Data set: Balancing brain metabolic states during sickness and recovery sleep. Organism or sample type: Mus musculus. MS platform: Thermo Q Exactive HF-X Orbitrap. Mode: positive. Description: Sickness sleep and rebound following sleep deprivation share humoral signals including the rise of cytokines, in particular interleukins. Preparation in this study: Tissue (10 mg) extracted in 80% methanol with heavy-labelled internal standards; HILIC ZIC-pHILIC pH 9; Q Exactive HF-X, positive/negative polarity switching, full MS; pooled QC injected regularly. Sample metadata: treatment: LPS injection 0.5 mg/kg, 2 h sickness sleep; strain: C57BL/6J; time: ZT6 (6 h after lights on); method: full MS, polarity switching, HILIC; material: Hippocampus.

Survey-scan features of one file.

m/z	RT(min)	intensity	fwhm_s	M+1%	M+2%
335.063	9.48	9.2e5	7	-	-
271.103	9.48	5.2e5	18	-	-
384.035	9.48	4.5e5	6	-	-
345.140	9.48	3.1e5	7	-	-
194.084	9.49	6.2e6	65	-	-
195.003	9.49	2.3e6	10	-	-
353.020	9.49	7.7e5	7	-	-
212.089	9.49	6.8e5	15	-	-
248.053	9.49	5.6e5	8	-	-
320.074	9.49	3.9e5	7	-	-
367.016	9.49	3.8e5	7	-	-
276.084	9.49	3.3e5	4	-	-
232.037	9.49	3.1e5	8	-	-
140.011	9.51	3.3e6	7	-	-
345.034	9.51	2.6e6	6	-	-
190.047	9.51	2.0e6	9	-	-
250.998	9.51	1.2e6	9	-	-
302.063	9.51	9.2e5	8	-	-
176.961	9.51	6.4e5	13	-	-
356.086	9.51	5.5e5	8	-	-
405.001	9.51	4.6e5	7	-	-
348.984	9.51	3.7e5	7	-	-
420.162	9.51	3.3e5	12	-	-
126.022	9.51	3.1e5	25	-	-
97.028	9.53	2.7e6	4	-	-
231.097	9.53	2.6e6	10	12	-
284.053	9.53	6.8e5	10	-	-
458.080	9.53	6.1e5	9	-	-
482.198	9.53	5.6e5	10	-	-
519.038	9.53	4.5e5	7	-	-
155.010	9.53	3.2e5	17	-	-
430.087	9.53	2.9e5	30	-	-
497.056	9.55	2.3e6	7	13	-
378.071	9.55	1.1e6	9	-	-
106.086	9.55	9.4e5	18	-	-
245.562	9.55	8.7e5	9	22	-
360.149	9.55	6.3e5	16	-	-
360.060	9.55	5.2e5	8	-	-
259.092	9.55	3.9e5	7	-	-
69.028	9.55	3.7e5	8	-	-
263.087	9.55	3.5e5	9	-	-
813.149	9.55	3.2e5	7	-	-
135.101	9.57	3.2e6	161	6	-
205.082	9.57	1.9e6	10	-	-
649.078	9.57	1.3e6	7	21	-
113.071	9.57	1.0e6	9	-	-
342.069	9.57	8.9e5	8	-	-
264.039	9.57	6.2e5	8	-	-
511.096	9.57	5.1e5	10	-	-
671.060	9.57	4.1e5	7	-	-
184.095	9.57	3.6e5	8	-	-
347.024	9.59	1.3e6	9	-	-
184.079	9.59	1.2e6	7	-	-
212.099	9.59	1.1e6	8	-	-
212.069	9.59	5.7e5	29	-	-
501.006	9.59	3.6e5	8	-	-
277.116	9.59	3.0e5	8	-	-
227.066	9.59	2.9e5	8	-	-
184.079	9.61	7.4e5	6	-	-
345.071	9.61	6.4e5	20	30	-
195.088	9.61	5.8e5	67	-	-
212.103	9.61	4.3e5	21	-	-
358.121	9.61	3.6e5	7	-	-
215.094	9.61	3.5e5	29	-	-
129.110	9.61	3.5e5	59	-	-
121.068	9.63	3.5e6	4	-	-
336.140	9.63	2.1e6	9	13	-
125.071	9.63	1.7e6	67	-	-
218.113	9.63	1.3e6	9	-	-
582.060	9.64	1.1e6	9	-	-
234.077	9.64	5.7e5	25	-	-
265.177	9.64	5.0e5	59	-	-
119.090	9.64	4.1e5	84	-	-
230.186	9.64	3.8e5	10	-	-
155.070	9.64	3.0e5	85	-	-
242.127	9.66	1.4e6	9	9	-
157.074	9.66	9.0e5	9	-	-
95.060	9.66	8.4e5	11	-	-
164.085	9.66	6.7e5	34	-	-
93.045	9.66	4.1e5	16	-	-
248.982	9.66	3.4e5	6	-	-
452.217	9.66	3.4e5	9	-	-
638.055	9.66	3.0e5	7	-	-
223.119	9.68	6.0e6	9	10	-
121.068	9.68	4.7e6	7	-	-
224.103	9.68	2.7e6	9	10	-
171.005	9.68	2.2e6	9	-	-
118.079	9.68	2.0e6	34	-	-
191.066	9.68	1.5e6	9	-	-
260.053	9.68	1.2e6	8	-	-
188.032	9.68	1.0e6	8	-	-
848.211	9.68	5.7e5	7	-	-
179.129	9.68	4.9e5	7	-	-
129.127	9.68	4.0e5	8	-	-
263.111	9.68	3.9e5	8	-	-
176.066	9.68	3.7e5	8	-	-
112.555	9.70	1.7e6	9	-	-
262.103	9.70	1.3e6	10	9	-
771.114	9.70	5.0e5	6	-	-
121.570	9.70	4.8e5	8	-	-
270.100	9.70	4.3e5	9	-	-
89.060	9.70	3.5e5	89	-	-
255.064	9.70	3.1e5	10	-	-
131.118	9.70	3.1e5	38	-	-
148.060	9.72	4.7e6	11	-	-
405.009	9.72	5.3e5	10	-	-
126.055	9.72	3.9e5	33	-	-
426.991	9.72	3.0e5	7	-	-
608.088	9.74	5.4e6	9	18	4
114.066	9.74	5.4e6	7	-	-
277.139	9.74	3.5e6	8	11	-
204.087	9.74	3.0e6	9	7	-
138.055	9.74	2.4e6	9	9	-
144.065	9.74	1.2e6	10	-	-
819.123	9.74	8.8e5	6	-	-
625.115	9.74	6.9e5	10	-	-
630.070	9.74	5.7e5	9	-	-
156.073	9.74	4.9e5	9	-	-
616.044	9.74	4.6e5	6	-	-
96.044	9.74	3.5e5	11	-	-
216.014	9.74	3.3e5	8	-	-
118.086	9.76	6.4e6	9	-	-
423.078	9.76	4.2e6	6	9	-
122.081	9.76	3.2e6	31	-	-
239.139	9.76	3.0e6	91	-	-
290.020	9.76	1.7e6	8	-	-
249.045	9.76	1.7e6	8	10	-
234.025	9.76	7.9e5	8	-	-
213.040	9.76	5.3e5	8	-	-
483.045	9.76	4.1e5	4	-	-
445.060	9.76	2.8e5	4	-	-
215.102	9.78	1.3e6	9	-	-
423.130	9.78	1.0e6	8	-	-
148.072	9.78	6.8e5	8	-	-
282.118	9.78	6.4e5	15	-	-
184.054	9.78	5.0e5	7	-	-
114.066	9.79	6.2e6	26	-	-
639.071	9.79	2.1e6	7	22	-
324.059	9.79	1.7e6	9	12	-
102.128	9.79	1.5e6	118	-	-
384.149	9.79	1.3e6	9	-	-
112.050	9.79	1.2e6	8	-	-
615.154	9.79	1.2e6	9	19	-
241.049	9.79	8.7e5	8	-	-
212.070	9.79	7.4e5	8	-	-
198.076	9.79	4.6e5	7	-	-
239.031	9.79	4.0e5	8	-	-
124.087	9.81	3.4e6	4	-	-
560.090	9.81	2.2e6	7	19	-
190.107	9.81	1.3e6	103	-	-
506.014	9.81	6.2e5	9	-	-
213.095	9.81	5.4e5	34	-	-
776.083	9.83	2.6e6	6	24	-
855.065	9.83	1.3e6	6	23	-
235.092	9.83	1.2e6	11	-	-
450.018	9.83	1.1e6	8	-	-
175.083	9.83	1.0e6	10	-	-
210.133	9.83	9.1e5	179	-	-
214.099	9.83	7.2e5	38	-	-
207.124	9.83	6.5e5	84	-	-
639.124	9.83	6.1e5	10	-	-
107.007	9.83	4.2e5	9	-	-
107.009	9.83	3.5e5	8	-	-
427.031	9.83	3.3e5	7	-	-
532.120	9.83	3.0e5	6	-	-
697.101	9.85	2.8e6	6	20	-
353.062	9.85	1.5e6	6	-	-
241.154	9.85	3.9e5	252	-	-
452.117	9.85	3.1e5	6	-	-
525.018	9.85	3.0e5	7	-	-
220.182	9.85	3.0e5	84	-	-
569.055	9.87	4.3e6	7	11	-
135.101	9.87	3.0e6	8	-	-
250.093	9.87	1.1e6	9	-	-
371.036	9.87	1.0e6	8	-	-
298.096	9.87	7.8e5	8	-	-
278.124	9.87	7.6e5	9	-	-
220.004	9.87	7.5e5	6	-	-
550.039	9.87	5.5e5	4	-	-
184.069	9.87	4.1e5	7	-	-
240.142	9.87	4.0e5	40	-	-
271.105	9.87	4.0e5	10	-	-
245.042	9.87	3.6e5	9	-	-
186.078	9.87	3.3e5	8	-	-
512.055	9.87	3.0e5	4	-	-
148.060	9.89	4.5e6	9	-	-
158.154	9.89	2.0e6	40	-	-
631.092	9.89	1.8e6	6	13	-
710.074	9.89	8.3e5	6	-	-
353.114	9.89	7.1e5	7	-	-
194.117	9.89	5.7e5	107	-	-
180.087	9.89	5.1e5	8	-	-
184.094	9.89	4.2e5	9	-	-
851.093	9.89	3.6e5	4	-	-
217.082	9.89	3.2e5	9	-	-
565.083	9.91	7.5e5	6	-	-
221.077	9.91	3.8e5	12	-	-
165.113	9.91	3.0e5	82	-	-
424.064	9.93	3.3e6	6	-	-
589.028	9.93	5.7e5	4	-	-
